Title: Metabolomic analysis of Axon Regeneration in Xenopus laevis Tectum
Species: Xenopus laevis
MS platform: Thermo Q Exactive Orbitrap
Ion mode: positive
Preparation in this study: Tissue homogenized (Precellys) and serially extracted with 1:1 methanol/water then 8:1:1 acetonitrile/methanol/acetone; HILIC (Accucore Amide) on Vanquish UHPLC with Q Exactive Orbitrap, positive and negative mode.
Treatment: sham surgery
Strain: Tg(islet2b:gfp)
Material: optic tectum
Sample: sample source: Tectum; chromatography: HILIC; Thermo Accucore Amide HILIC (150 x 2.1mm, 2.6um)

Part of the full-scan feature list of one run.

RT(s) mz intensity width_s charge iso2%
829 356.315 1.0e5 6 - -
829 387.086 1.0e5 4 - -
829 320.294 1.0e5 4 - -
829 374.341 1.0e5 4 - -
829 495.089 9.9e4 4 - -
829 405.052 9.8e4 4 - -
829 472.362 9.7e4 4 - -
829 368.424 9.6e4 5 - -
829 178.122 9.6e4 6 - -
829 148.133 9.5e4 6 - -
829 174.148 9.4e4 4 - -
829 169.133 9.4e4 5 - -
829 444.331 9.4e4 4 - -
829 362.925 9.4e4 4 - -
829 625.391 9.3e4 4 1 -
829 350.166 9.3e4 4 - -
829 391.192 9.1e4 4 - -
829 476.305 9.0e4 4 - -
829 278.232 8.8e4 4 - -
829 272.294 8.8e4 4 - -
829 449.286 8.5e4 4 - -
829 270.315 8.3e4 4 - -
829 316.320 8.3e4 4 - -
829 168.113 8.3e4 4 - -
829 389.177 8.3e4 5 - -
829 135.015 8.2e4 6 - -
829 108.081 8.2e4 4 - -
829 479.094 8.2e4 4 - -
829 328.320 8.1e4 5 - -
829 221.185 8.1e4 4 - -
829 425.286 7.9e4 4 - -
829 228.195 7.9e4 6 - -
829 141.102 7.9e4 6 - -
829 271.151 7.9e4 7 - -
829 541.261 7.8e4 4 - -
829 516.388 7.7e4 4 - -
829 796.539 7.7e4 4 - -
829 354.284 7.6e4 5 - -
829 140.068 7.5e4 5 - -
829 669.417 7.5e4 4 - -
829 243.183 7.2e4 5 - -
830 79.990 3.0e5 6 - -
831 83.061 5.0e5 6 1 -
831 95.061 1.1e5 5 - -
831 100.112 8.5e4 7 - -
833 102.128 3.5e5 8 - -
839 182.190 7.7e5 3 - -
839 409.182 7.6e5 5 - -
839 321.130 7.6e5 3 - -
839 205.191 7.6e5 5 - -
839 664.461 7.5e5 3 - -
839 453.208 7.2e5 3 - -
839 344.227 7.1e5 3 - -
839 87.092 7.0e5 5 - -
839 255.156 6.9e5 5 - -
839 122.096 6.8e5 5 - -
839 318.278 6.7e5 3 - -
839 158.154 6.6e5 3 - -
839 509.286 6.6e5 3 - -
839 97.076 6.5e5 3 - -
839 330.315 6.4e5 3 - -
839 89.116 6.4e5 3 - -
839 118.086 6.4e5 5 - -
839 349.182 6.2e5 3 - -
839 160.133 6.1e5 3 - -
839 150.127 6.1e5 3 - -
839 371.091 6.1e5 3 - -
839 202.180 6.1e5 7 - -
839 81.045 6.0e5 3 - -
839 268.211 6.0e5 3 - -
839 188.164 6.0e5 3 - -
839 172.169 6.0e5 4 - -
839 226.951 5.9e5 3 - -
839 251.185 5.8e5 5 - -
839 488.357 5.6e5 3 - -
839 708.487 5.6e5 7 1 -
839 302.283 5.6e5 3 - -
839 318.291 5.5e5 4 - -
839 108.081 5.3e5 3 - -
839 123.079 5.3e5 3 - -
839 581.365 5.3e5 3 - -
839 101.108 5.2e5 3 - -
839 127.123 5.2e5 3 - -
839 388.253 5.1e5 3 - -
839 340.320 5.1e5 3 - -
839 300.201 5.1e5 3 - -
839 493.312 5.1e5 3 1 -
839 294.278 5.0e5 3 - -
839 200.200 5.0e5 3 - -
839 254.284 5.0e5 3 - -
839 537.339 4.9e5 4 - -
839 250.201 4.9e5 5 - -
839 212.149 4.9e5 3 - -
839 183.149 4.9e5 5 - -
839 277.104 4.8e5 3 - -
839 186.185 4.7e5 3 - -
839 136.112 4.7e5 3 - -
839 289.140 4.6e5 5 - -
839 121.016 4.6e5 3 - -
839 116.143 4.5e5 3 - -
839 144.138 4.5e5 5 - -
839 348.325 4.4e5 4 - -
839 106.046 4.4e5 3 - -
839 169.169 4.3e5 3 - -
839 337.145 4.2e5 3 - -
839 368.351 4.2e5 6 - -
839 222.169 4.0e5 3 - -
839 497.235 4.0e5 5 - -
839 228.268 4.0e5 5 - -
839 272.294 4.0e5 4 - -
839 773.443 4.0e5 3 - -
839 329.172 3.9e5 3 - -
839 387.086 3.9e5 7 - -
839 214.216 3.9e5 5 - -
839 752.514 3.9e5 4 - -
839 233.078 3.8e5 5 - -
839 432.279 3.8e5 5 - -
839 94.065 3.8e5 5 - -
839 195.122 3.8e5 5 - -
839 128.143 3.7e5 3 - -
839 81.988 3.7e5 3 - -
839 193.181 3.7e5 5 - -
839 155.154 3.7e5 7 - -
839 368.424 3.7e5 3 - -
839 356.315 3.7e5 5 - -
839 120.081 3.6e5 6 - -
839 310.273 3.6e5 5 - -
839 374.341 3.5e5 4 - -
839 242.247 3.4e5 7 - -
839 326.377 3.3e5 3 - -
839 129.138 3.3e5 4 - -
839 178.122 3.2e5 6 - -
839 174.149 3.2e5 3 - -
839 228.232 3.2e5 4 - -
839 328.232 3.2e5 5 - -
839 389.177 3.1e5 7 - -
839 625.391 3.0e5 3 - -
839 391.192 3.0e5 3 - -
839 495.089 3.0e5 3 - -
839 320.294 3.0e5 5 - -
839 444.331 3.0e5 5 - -
839 354.284 3.0e5 5 - -
839 221.185 2.9e5 5 - -
839 148.133 2.9e5 5 - -
839 449.286 2.9e5 5 - -
839 90.092 2.8e5 3 - -
839 156.042 2.8e5 4 - -
839 106.065 2.8e5 5 - -
839 71.074 2.7e5 4 - -
839 476.305 2.7e5 7 - -
839 270.315 2.6e5 5 - -
839 669.417 2.5e5 5 - -
839 472.362 2.5e5 5 - -
839 465.260 2.4e5 5 - -
839 157.170 2.4e5 4 - -
839 271.151 2.4e5 3 - -
839 541.261 2.3e5 4 - -
839 437.234 2.2e5 5 - -
839 158.964 2.2e5 5 - -
839 156.174 2.2e5 7 - -
839 242.925 2.2e5 5 - -
839 405.052 2.2e5 5 - -
839 344.294 2.2e5 5 - -
839 196.144 2.2e5 7 - -
839 168.113 2.1e5 5 - -
839 228.195 2.1e5 4 - -
839 117.102 2.1e5 8 - -
839 242.284 2.0e5 5 - -
839 243.183 2.0e5 4 - -
839 516.388 2.0e5 3 - -
839 173.078 2.0e5 5 - -
839 328.320 2.0e5 5 - -
839 88.076 1.9e5 7 - -
839 326.253 1.9e5 5 - -
839 140.068 1.9e5 5 - -
839 162.127 1.8e5 5 - -
839 372.258 1.7e5 2 - -
839 242.211 1.7e5 4 - -
839 342.101 1.7e5 7 - -
839 176.143 1.7e5 5 - -
839 74.072 1.7e5 3 - -
839 358.346 1.6e5 3 - -
839 428.336 1.6e5 5 - -
839 226.012 1.5e5 5 - -
839 115.123 1.5e5 5 - -
839 329.193 1.4e5 2 - -
839 310.912 1.4e5 4 - -
839 216.195 1.4e5 4 - -
839 278.232 1.2e5 5 - -
839 481.261 1.0e5 5 - -
841 87.721 8.2e4 6 - -
847 215.125 7.6e5 3 - -
847 532.383 7.5e5 3 1 -
847 277.113 7.2e5 3 1 -
847 205.191 7.1e5 3 - -
847 641.364 7.0e5 3 1 -
847 155.144 7.0e5 3 - -
847 119.118 7.0e5 3 - -
847 685.390 7.0e5 3 1 -
847 620.435 6.9e5 3 1 -
847 97.076 6.7e5 3 - -
847 664.461 6.6e5 3 1 -
847 576.409 6.4e5 3 1 -
847 308.242 6.2e5 3 - -
847 342.336 6.2e5 3 - -
847 196.206 6.0e5 3 1 -
847 89.116 5.9e5 5 - -
847 101.108 5.8e5 5 - -
847 314.304 5.7e5 3 - -
847 336.273 5.6e5 3 - -
847 139.123 5.6e5 3 - -
847 346.309 5.4e5 3 - -
847 305.156 5.4e5 3 - -
847 280.299 5.4e5 5 - -
847 123.079 5.1e5 3 - -
847 146.980 4.8e5 4 - -
847 331.208 4.8e5 3 - -
847 193.133 4.7e5 3 - -
847 365.156 4.7e5 3 - -
847 141.138 4.7e5 3 - -
847 296.242 4.5e5 3 1 -
847 261.130 4.4e5 3 - -
847 94.065 4.4e5 4 - -
847 108.081 4.1e5 3 - -
847 255.156 4.1e5 3 - -
847 115.123 4.0e5 4 - -
847 240.180 4.0e5 3 - -
847 509.286 3.9e5 3 - -
847 729.417 3.6e5 3 - -
847 212.149 3.6e5 3 - -
847 270.278 3.6e5 3 - -
847 708.487 3.6e5 3 - -
847 182.190 3.6e5 4 - -
847 226.951 3.5e5 3 - -
847 773.442 3.5e5 6 - -
847 114.128 3.5e5 3 - -
847 300.201 3.4e5 3 - -
847 202.180 3.3e5 6 - -
847 389.177 3.3e5 6 - -
847 321.130 3.2e5 5 - -
847 268.211 3.1e5 3 - -
847 388.253 3.1e5 4 - -
847 233.078 3.1e5 7 - -
847 752.513 3.1e5 6 - -
847 409.182 3.1e5 3 - -
847 371.091 3.1e5 6 - -
847 488.357 3.1e5 3 1 -
847 337.145 3.0e5 3 - -
847 625.391 3.0e5 4 - -
847 158.154 3.0e5 3 - -
847 348.325 3.0e5 3 - -
847 344.227 2.9e5 4 - -
847 493.312 2.9e5 3 - -
847 294.278 2.9e5 4 - -
847 537.338 2.8e5 6 - -
847 330.314 2.8e5 5 - -
847 318.291 2.8e5 6 - -
847 318.278 2.8e5 3 - -
847 126.128 2.7e5 3 - -
847 74.072 2.7e5 5 - -
847 581.364 2.6e5 6 - -
847 256.175 2.6e5 4 - -
847 340.320 2.6e5 5 - -
847 449.286 2.5e5 3 - -
847 122.096 2.5e5 4 - -
847 310.273 2.4e5 7 - -
847 251.185 2.4e5 3 - -
847 289.140 2.3e5 3 - -
847 127.123 2.3e5 3 - -
847 150.127 2.3e5 3 - -
847 188.164 2.2e5 6 - -
847 160.133 2.2e5 5 - -
847 277.104 2.1e5 6 - -
847 250.201 2.1e5 3 - -
847 391.192 2.1e5 3 - -
847 254.284 2.1e5 6 - -
847 172.169 2.1e5 3 - -
847 541.261 2.1e5 8 - -
847 302.283 2.1e5 3 - -
847 444.331 2.1e5 5 - -
847 453.208 2.0e5 3 - -
847 272.294 1.9e5 7 - -
847 106.065 1.9e5 6 - -
847 118.086 1.9e5 3 - -
847 116.143 1.8e5 6 - -
847 169.170 1.8e5 5 - -
847 393.208 1.8e5 6 - -
847 222.169 1.8e5 3 - -
847 329.171 1.7e5 5 - -
847 169.133 1.7e5 5 - -
847 387.086 1.7e5 5 - -
847 368.351 1.7e5 5 - -
847 328.232 1.7e5 6 - -
847 356.315 1.6e5 6 - -
847 196.144 1.6e5 5 - -
847 221.185 1.6e5 5 - -
847 425.286 1.6e5 5 - -
847 200.200 1.6e5 8 - -
847 242.925 1.5e5 7 - -
847 271.151 1.5e5 4 - -
847 144.138 1.5e5 5 - -
847 136.112 1.4e5 4 - -
847 90.092 1.4e5 5 - -
847 117.102 1.4e5 4 - -
847 186.185 1.4e5 6 - -
847 344.294 1.4e5 6 - -
847 173.078 1.3e5 3 - -
847 172.133 1.3e5 7 - -
847 320.294 1.3e5 7 - -
847 174.149 1.3e5 8 - -
847 214.216 1.3e5 6 - -
847 294.938 1.3e5 6 - -
847 195.122 1.2e5 5 - -
847 87.719 1.2e5 4 - -
847 516.388 1.1e5 6 - -
847 158.964 1.1e5 6 - -
847 789.482 1.1e5 9 - -
847 789.496 1.1e5 4 - -
847 97.040 1.1e5 6 - -
847 242.247 9.7e4 7 - -
847 253.212 9.7e4 13 - -
847 278.232 9.0e4 5 - -
847 156.042 8.6e4 5 - -
847 140.068 8.4e4 4 - -
847 114.066 8.2e4 5 - -
847 168.113 7.8e4 6 - -
847 87.718 7.6e4 5 - -
847 354.283 7.6e4 7 - -
847 106.039 7.5e4 7 - -
854 193.133 6.9e5 4 - -
854 102.128 6.8e5 4 1 -
854 296.242 6.6e5 4 - -
854 240.180 6.4e5 4 1 -
854 277.113 6.3e5 4 - -
854 141.138 6.2e5 4 - -
854 261.130 6.0e5 4 - -
854 312.289 5.8e5 4 1 -
854 114.111 5.6e5 4 - -
854 553.312 5.6e5 4 1 -
854 308.242 5.5e5 4 1 -
854 118.086 5.5e5 4 - -
854 597.338 5.4e5 4 1 -
854 336.274 5.3e5 4 - -
854 182.190 5.3e5 4 - -
854 641.365 5.1e5 5 1 -
854 342.336 5.1e5 4 - -
854 79.990 5.0e5 4 - -
854 255.156 5.0e5 4 - -
854 168.157 4.9e5 4 - -
854 331.208 4.8e5 4 - -
854 532.383 4.8e5 4 1 -
854 205.191 4.7e5 4 - -
854 305.156 4.6e5 4 - -
854 576.409 4.6e5 4 1 -
854 346.310 4.6e5 4 - -
854 620.435 4.6e5 4 1 -
854 251.185 4.6e5 4 - -
854 114.128 4.6e5 4 - -
854 83.061 4.3e5 4 - -
854 226.951 4.0e5 4 - -
854 158.154 3.9e5 4 - -
854 270.278 3.7e5 4 - -
854 127.123 3.6e5 4 - -
854 664.461 3.6e5 4 1 -
854 233.078 3.6e5 4 - -
854 321.130 3.5e5 4 - -
854 365.156 3.5e5 4 - -
854 280.299 3.5e5 4 - -
854 150.127 3.4e5 4 - -
854 250.201 3.4e5 4 - -
854 147.121 3.3e5 4 - -
854 202.180 3.3e5 5 - -
854 122.096 3.3e5 5 - -
854 388.253 3.3e5 4 - -
854 314.304 3.3e5 4 - -
854 126.128 3.2e5 4 - -
854 344.227 3.2e5 4 - -
854 300.201 3.2e5 5 - -
854 389.177 3.2e5 4 1 -
854 160.133 3.1e5 4 - -
854 409.182 3.1e5 4 - -
854 172.169 3.0e5 5 - -
854 289.140 3.0e5 4 - -
854 488.357 2.9e5 4 1 -
854 685.391 2.9e5 4 1 -
854 268.211 2.9e5 4 - -
854 708.488 2.9e5 4 - -
854 453.208 2.9e5 5 - -
854 186.185 2.9e5 5 - -
854 195.122 2.8e5 5 - -
854 173.078 2.8e5 4 - -
854 318.278 2.8e5 4 - -
854 212.149 2.8e5 4 - -
854 144.138 2.8e5 4 - -
854 330.315 2.7e5 4 - -
854 337.145 2.7e5 4 - -
854 100.112 2.7e5 4 - -
854 196.144 2.7e5 5 - -
854 349.182 2.7e5 5 - -
854 509.286 2.7e5 5 - -
